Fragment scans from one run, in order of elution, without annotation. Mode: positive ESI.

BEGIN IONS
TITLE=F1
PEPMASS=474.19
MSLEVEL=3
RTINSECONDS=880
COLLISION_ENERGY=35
276.1296 100
457.1668 63
446.1986 45
345.2996 29
456.3280 29
259.0501 24
346.2131 20
355.2123 17
363.2249 8
329.3701 7
242.0837 5
318.1327 5
327.3096 5
259.8357 4
165.2489 4
412.0836 3
439.2483 3
180.7907 3
END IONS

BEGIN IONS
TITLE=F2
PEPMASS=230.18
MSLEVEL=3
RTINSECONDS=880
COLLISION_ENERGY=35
213.1460 100
133.0386 25
212.1452 13
115.9807 8
69.9661 7
END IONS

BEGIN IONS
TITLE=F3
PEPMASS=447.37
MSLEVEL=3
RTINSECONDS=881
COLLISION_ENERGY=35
375.3468 100
349.3424 10
403.2717 8
359.4337 5
298.1247 3
429.1964 2
334.1383 2
419.3965 2
249.9396 2
304.1956 1
END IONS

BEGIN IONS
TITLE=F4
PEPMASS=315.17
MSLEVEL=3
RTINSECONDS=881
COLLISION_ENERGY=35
244.0382 100
297.2644 45
298.2614 36
280.2004 11
286.9469 7
226.0036 6
279.3099 4
254.9464 3
262.2657 3
238.0908 2
269.1647 2
END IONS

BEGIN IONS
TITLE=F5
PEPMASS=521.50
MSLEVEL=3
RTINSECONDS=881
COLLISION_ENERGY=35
512.5452 100
446.9938 30
403.4241 23
456.0085 23
389.2754 10
438.2512 9
270.1185 6
507.3752 5
386.9691 5
424.4619 4
503.6655 3
506.6393 3
465.3348 3
442.6925 3
513.4688 2
456.9059 2
432.8041 2
436.4656 2
END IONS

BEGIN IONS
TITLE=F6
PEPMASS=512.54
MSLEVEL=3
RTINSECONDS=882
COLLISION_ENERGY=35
446.8514 100
503.4857 25
437.9305 24
395.3455 17
356.3820 13
478.3298 10
465.5024 10
489.7358 9
270.2014 8
413.1914 7
377.9359 6
424.5276 6
475.2970 6
431.6484 6
389.6323 5
460.5115 5
469.4734 4
370.0335 4
END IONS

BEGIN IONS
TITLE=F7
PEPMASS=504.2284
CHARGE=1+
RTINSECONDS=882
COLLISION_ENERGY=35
358.0499 100
260.1378 68
245.0678 37
486.2483 32
146.9855 13
487.2595 9
469.2775 9
468.2628 8
329.9408 8
243.1306 6
313.2296 3
340.2747 3
242.0562 2
371.2468 2
455.9593 1
389.1385 1
227.1105 1
END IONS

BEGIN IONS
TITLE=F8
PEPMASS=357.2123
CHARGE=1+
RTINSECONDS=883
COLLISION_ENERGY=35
244.1176 100
211.1047 44
147.0429 21
183.1048 10
340.1644 8
129.9582 7
339.2695 2
END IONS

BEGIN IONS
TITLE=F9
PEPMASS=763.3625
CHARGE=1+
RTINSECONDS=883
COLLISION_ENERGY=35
745.4117 100
648.3739 29
485.4074 28
596.4061 27
614.4393 25
599.5049 24
665.2853 20
616.4401 20
746.5263 20
519.4638 19
535.2922 17
467.4260 9
468.3719 9
598.4186 8
389.3062 7
358.2233 6
486.3338 5
728.3957 5
END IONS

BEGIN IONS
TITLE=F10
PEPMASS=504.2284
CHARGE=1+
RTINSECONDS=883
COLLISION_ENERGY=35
359.1818 100
358.0727 65
260.1784 62
487.2220 53
261.2228 48
245.0293 26
147.0232 19
246.0255 16
488.2314 11
486.1789 10
243.1756 9
469.2069 9
470.3149 8
330.9727 7
330.0118 5
244.2621 4
341.1586 3
147.9760 3
END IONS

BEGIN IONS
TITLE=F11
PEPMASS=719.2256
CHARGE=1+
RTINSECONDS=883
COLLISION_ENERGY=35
621.3388 100
474.2398 54
684.2699 17
603.2802 15
572.2175 14
346.2147 14
701.2101 14
276.1801 10
443.2065 8
702.3244 8
604.4154 8
328.1120 6
586.3843 5
589.4586 5
444.1277 3
646.0322 3
585.3479 3
456.8853 2
END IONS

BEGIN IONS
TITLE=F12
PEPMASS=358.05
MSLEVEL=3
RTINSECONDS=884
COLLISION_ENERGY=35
245.0292 100
329.8609 21
340.2482 15
313.0631 11
298.0616 4
312.3082 1
END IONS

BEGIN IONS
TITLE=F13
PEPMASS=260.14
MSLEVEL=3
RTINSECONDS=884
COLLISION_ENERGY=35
243.2206 100
146.9848 66
242.1302 22
129.9924 8
225.0431 4
226.1379 3
85.8838 2
215.2839 2
131.0199 2
255.2429 1
END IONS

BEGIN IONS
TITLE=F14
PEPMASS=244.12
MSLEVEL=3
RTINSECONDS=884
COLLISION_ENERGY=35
147.0452 100
227.0568 85
129.9592 9
226.0295 9
100.9757 2
128.9519 1
END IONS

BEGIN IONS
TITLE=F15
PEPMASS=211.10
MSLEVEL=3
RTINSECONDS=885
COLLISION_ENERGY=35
183.1020 100
126.0441 7
167.1424 6
166.1065 3
69.9905 2
194.1528 2
97.7206 1
END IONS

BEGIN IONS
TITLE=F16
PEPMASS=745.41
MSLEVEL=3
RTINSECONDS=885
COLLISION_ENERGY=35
596.4703 100
728.4189 90
727.5529 53
578.2994 40
450.2314 38
578.9316 21
370.3298 21
519.4899 12
222.2300 10
260.3840 10
406.2128 8
432.4210 6
278.0822 5
352.6069 5
319.0161 4
END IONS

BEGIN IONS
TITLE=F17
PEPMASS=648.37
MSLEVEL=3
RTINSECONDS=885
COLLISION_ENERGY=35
389.1962 100
501.4636 96
370.3768 94
352.3845 25
416.3833 21
613.5200 18
466.3964 16
242.3049 15
630.7062 14
224.1771 13
631.5488 11
567.2319 11
535.5403 9
467.3682 9
259.7468 9
373.4623 9
585.2581 7
407.1190 6
END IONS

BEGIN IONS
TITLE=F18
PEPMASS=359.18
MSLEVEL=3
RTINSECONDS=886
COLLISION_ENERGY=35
246.0036 100
245.0851 87
331.1039 44
341.2673 20
314.2961 17
254.1404 5
216.9907 5
299.0562 5
END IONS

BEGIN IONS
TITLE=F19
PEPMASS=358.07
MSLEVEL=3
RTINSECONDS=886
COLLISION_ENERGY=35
245.0523 100
329.8439 18
340.1368 11
322.3212 6
312.3004 3
313.3701 3
341.2220 2
252.0519 2
330.4538 2
134.2077 1
END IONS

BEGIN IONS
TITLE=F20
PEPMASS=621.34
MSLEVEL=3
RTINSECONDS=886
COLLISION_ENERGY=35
328.3045 100
346.2222 95
603.3681 63
604.4432 40
298.1828 27
474.2968 24
259.2130 21
586.2382 19
345.1846 18
457.2744 16
276.1375 15
216.9926 11
199.4830 10
398.5533 9
283.2348 8
300.2357 7
439.3697 4
206.0807 4
END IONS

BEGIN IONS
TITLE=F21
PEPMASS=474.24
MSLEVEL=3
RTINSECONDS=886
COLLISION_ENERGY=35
275.9973 100
456.4348 33
457.2745 30
446.3329 24
258.9366 20
345.2668 12
318.1870 10
346.1919 5
439.1444 5
198.9956 5
165.0535 4
329.2948 4
241.9708 4
429.2959 4
355.1047 3
293.4963 3
327.0062 2
328.2168 2
END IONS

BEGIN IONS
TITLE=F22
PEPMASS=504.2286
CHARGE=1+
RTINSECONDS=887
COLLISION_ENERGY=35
358.0757 100
260.1332 69
486.1942 41
245.0806 35
146.9977 15
329.9877 8
468.2668 8
469.3291 6
487.2689 6
243.1057 4
340.1424 3
313.1541 3
217.0544 2
242.0845 2
312.0297 1
459.2805 1
END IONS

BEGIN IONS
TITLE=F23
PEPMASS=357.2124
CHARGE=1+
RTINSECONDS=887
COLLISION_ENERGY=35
244.1804 100
211.0032 47
147.0364 22
183.0401 10
129.8972 9
340.2863 7
339.1450 2
125.9847 1
END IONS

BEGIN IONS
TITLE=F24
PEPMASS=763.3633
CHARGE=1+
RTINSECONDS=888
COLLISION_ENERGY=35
745.4279 100
614.4896 44
665.4507 41
596.4378 39
648.4970 34
535.3583 26
746.4922 25
519.3441 21
485.5156 20
728.6205 19
468.2980 18
406.2778 15
616.4888 15
598.4962 14
599.5573 13
740.4940 10
389.2229 8
467.2551 8
END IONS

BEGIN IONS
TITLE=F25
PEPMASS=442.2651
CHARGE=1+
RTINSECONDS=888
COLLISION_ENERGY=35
230.0769 100
213.0786 5
433.3307 2
END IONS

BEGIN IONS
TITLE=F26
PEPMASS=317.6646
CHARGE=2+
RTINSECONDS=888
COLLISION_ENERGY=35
406.2904 100
229.0508 52
201.0353 26
308.8708 23
294.7584 15
485.3605 12
389.2954 3
300.2773 3
150.0269 3
270.6428 2
278.0803 2
467.2681 2
281.0204 2
529.3469 2
299.4041 2
357.2670 1
503.4594 1
END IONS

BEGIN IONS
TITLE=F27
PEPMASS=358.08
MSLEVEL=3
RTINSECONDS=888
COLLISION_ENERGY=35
245.1064 100
330.0111 20
340.1788 9
298.0913 7
329.3879 7
313.2124 6
322.0321 1
243.3047 1
END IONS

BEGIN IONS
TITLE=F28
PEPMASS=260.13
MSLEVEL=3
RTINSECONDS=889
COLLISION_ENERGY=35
243.1009 100
147.0155 89
242.0715 22
225.1477 13
129.9479 10
85.9734 6
226.1379 2
131.1494 1
END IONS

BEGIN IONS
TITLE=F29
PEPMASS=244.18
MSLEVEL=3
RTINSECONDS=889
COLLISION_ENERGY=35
147.0555 100
227.1530 82
129.9391 14
226.4222 12
100.8903 2
199.0851 1
225.4424 1
83.7563 1
END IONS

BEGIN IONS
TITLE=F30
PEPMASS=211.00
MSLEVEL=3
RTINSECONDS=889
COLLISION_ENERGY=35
183.0145 100
125.9568 3
69.7907 2
155.1065 1
END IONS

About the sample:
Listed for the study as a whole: food metagenome, blank sample
Acquired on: LTQ-FT (Thermo Fisher Scientific)
Run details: organism: food metagenome; food: Cheeses (processed)
Data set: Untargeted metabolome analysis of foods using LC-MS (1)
